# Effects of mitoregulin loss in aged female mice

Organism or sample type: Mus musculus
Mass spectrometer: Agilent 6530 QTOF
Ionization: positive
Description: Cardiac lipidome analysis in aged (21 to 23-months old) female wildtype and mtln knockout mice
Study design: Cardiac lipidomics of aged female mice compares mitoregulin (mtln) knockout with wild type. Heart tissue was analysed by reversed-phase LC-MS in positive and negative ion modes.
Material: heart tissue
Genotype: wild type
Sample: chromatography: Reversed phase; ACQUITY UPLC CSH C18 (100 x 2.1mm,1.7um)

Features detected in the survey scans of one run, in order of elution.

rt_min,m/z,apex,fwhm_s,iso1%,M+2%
6.32,838.554,3.4e3,6,-,-
6.32,839.549,3.1e3,5,-,-
6.32,752.528,2.4e3,9,60,-
6.33,870.514,1.1e4,4,54,24
6.33,940.576,7.7e3,5,64,-
6.33,707.384,5.9e3,7,56,28
6.33,954.592,3.4e3,5,68,43
6.34,914.543,8.3e3,6,70,38
6.34,886.517,5.0e3,5,59,42
6.34,834.052,4.1e3,4,-,-
6.34,863.456,3.5e3,4,60,28
6.35,645.478,2.0e4,6,81,-
6.35,430.654,6.7e3,6,76,-
6.35,899.517,2.3e3,5,-,-
6.35,900.520,2.1e3,6,49,-
6.35,964.435,1.8e3,4,-,-
6.37,1106.781,9.8e3,6,66,24
6.37,786.545,4.3e3,6,-,-
6.37,1289.942,4.0e3,6,77,35
6.37,100.112,1.6e3,25,-,-
6.38,714.541,1.6e3,11,-,-
6.39,906.599,5.7e3,6,64,-
6.39,848.579,3.8e3,7,48,-
6.39,539.915,2.7e3,6,-,-
6.39,846.542,1.8e3,4,50,-
6.40,517.904,2.5e4,6,71,-
6.40,880.584,2.4e4,6,56,-
6.40,1034.797,1.1e4,6,68,23
6.40,767.557,2.6e3,14,-,-
6.40,394.347,2.5e3,6,39,-
6.40,345.606,2.4e3,6,81,-
6.40,851.250,1.9e3,6,73,-
6.41,1640.073,2.3e3,7,90,67
6.41,850.250,2.1e3,5,-,-
6.41,827.512,1.8e3,3,-,-
6.42,1576.036,2.5e4,4,106,55
6.42,1594.081,1.5e4,5,102,59
6.42,812.537,8.9e3,6,-,-
6.42,1598.040,7.7e3,5,105,63
6.42,1616.064,4.9e3,6,112,-
